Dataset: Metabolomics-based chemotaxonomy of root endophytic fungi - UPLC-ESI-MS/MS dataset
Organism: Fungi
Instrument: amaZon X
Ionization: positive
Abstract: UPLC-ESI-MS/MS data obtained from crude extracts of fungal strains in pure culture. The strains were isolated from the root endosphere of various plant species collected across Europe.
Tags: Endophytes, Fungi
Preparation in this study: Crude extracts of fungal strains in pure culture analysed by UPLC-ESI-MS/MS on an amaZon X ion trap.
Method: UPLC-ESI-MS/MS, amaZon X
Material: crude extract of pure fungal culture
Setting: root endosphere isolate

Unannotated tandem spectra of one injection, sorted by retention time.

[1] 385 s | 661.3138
m/e	Relative intensity
280.0051	0.22
295.9749	0.23
325.0349	1.00
343.8621	0.14
523.0479	0.12
541.0190	0.27
593.0876	0.09
607.1226	0.10
614.1633	0.09
623.2051	0.23
625.1919	0.38
641.1089	0.28
642.6436	0.10
643.0767	0.34

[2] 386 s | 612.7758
m/e	Relative intensity
345.9560	0.17
437.0047	0.52
445.9873	0.22
475.0417	0.29
479.0224	0.39
493.0398	0.92
494.0231	0.26
495.0507	0.33
511.0865	0.96
564.1762	0.29
575.1752	0.27
593.1649	1.00
594.0968	0.29
595.1642	0.18

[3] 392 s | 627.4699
m/e	Relative intensity
296.0013	1.00
314.0006	0.91
315.0923	0.18
508.9576	0.13
515.0924	0.22
527.1145	0.13
533.1263	0.24
560.1245	0.18
591.1165	0.14
596.3054	0.13
606.7939	0.16
607.1636	0.45
608.1936	0.21
609.2059	0.38

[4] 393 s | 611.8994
m/e	Relative intensity
279.9589	0.33
296.0252	0.18
326.9390	0.17
493.1128	0.42
495.0531	0.27
513.1015	0.37
534.0671	0.24
575.1431	0.27
577.1661	0.46
578.1489	0.16
592.1974	0.18
593.1715	1.00
594.1526	0.23
595.2073	0.27

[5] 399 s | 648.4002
m/e	Relative intensity
310.7910	0.08
321.8757	0.09
328.7852	0.05
331.7993	0.05
333.8183	0.11
334.8279	0.28
361.8177	0.10
362.7651	0.10
364.8703	0.11
378.7831	0.04
389.8617	0.07
391.7658	1.00
392.7683	0.26
519.8635	0.08

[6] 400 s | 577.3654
m/e	Relative intensity
180.0999	0.26
195.9499	0.39
279.9879	1.00
280.8305	0.39
282.0185	0.43
426.8678	0.25
427.9150	0.13
429.0202	0.14
442.7680	0.14
443.0067	0.15
459.0357	0.57
460.0157	0.15
541.0815	0.28
542.3132	0.13

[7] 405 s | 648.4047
m/e	Relative intensity
310.7650	0.06
321.8242	0.06
332.7977	0.06
333.8109	0.07
334.8200	0.21
361.8427	0.10
362.8314	0.06
364.7976	0.18
389.7770	0.05
390.8891	0.08
391.8071	1.00
392.7871	0.33
488.9205	0.05
519.9661	0.07

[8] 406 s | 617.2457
m/e	Relative intensity
289.9250	0.05
319.9941	1.00
321.0495	0.09
466.0194	0.12
466.5182	0.19
467.0246	0.04
467.5363	0.06
548.2160	0.03
579.2642	0.06
583.1837	0.04

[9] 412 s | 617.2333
m/e	Relative intensity
272.0206	0.02
289.9839	0.06
319.9999	1.00
321.0126	0.05
466.0210	0.25
466.5089	0.11
466.9733	0.02
468.0515	0.02
579.1986	0.02
597.1990	0.02

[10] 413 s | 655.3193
m/e	Relative intensity
347.9491	0.59
504.4608	0.29
505.5500	1.00
506.0927	0.24
506.5364	0.97
507.0179	0.48
548.9612	0.59
550.9434	0.41
617.1785	0.51
619.1230	0.36
623.0979	0.26
635.1718	0.25
637.1291	0.51
638.1641	0.29

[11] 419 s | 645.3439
m/e	Relative intensity
279.9972	0.10
325.0456	0.21
328.0301	0.75
329.0037	0.16
330.0186	0.18
389.8488	0.18
507.0763	0.16
525.0929	0.27
527.0881	0.14
550.1436	0.21
598.1670	1.00
624.6606	0.09
625.1423	0.38
627.1060	0.17

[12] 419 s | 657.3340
m/e	Relative intensity
308.0108	0.74
342.0666	0.46
347.9302	0.65
506.0740	0.43
506.5178	0.82
537.0247	0.41
539.0300	0.37
608.2053	0.37
619.1378	0.37
621.1580	0.49
625.1356	0.40
637.1340	0.82
638.2379	0.43
639.1467	1.00
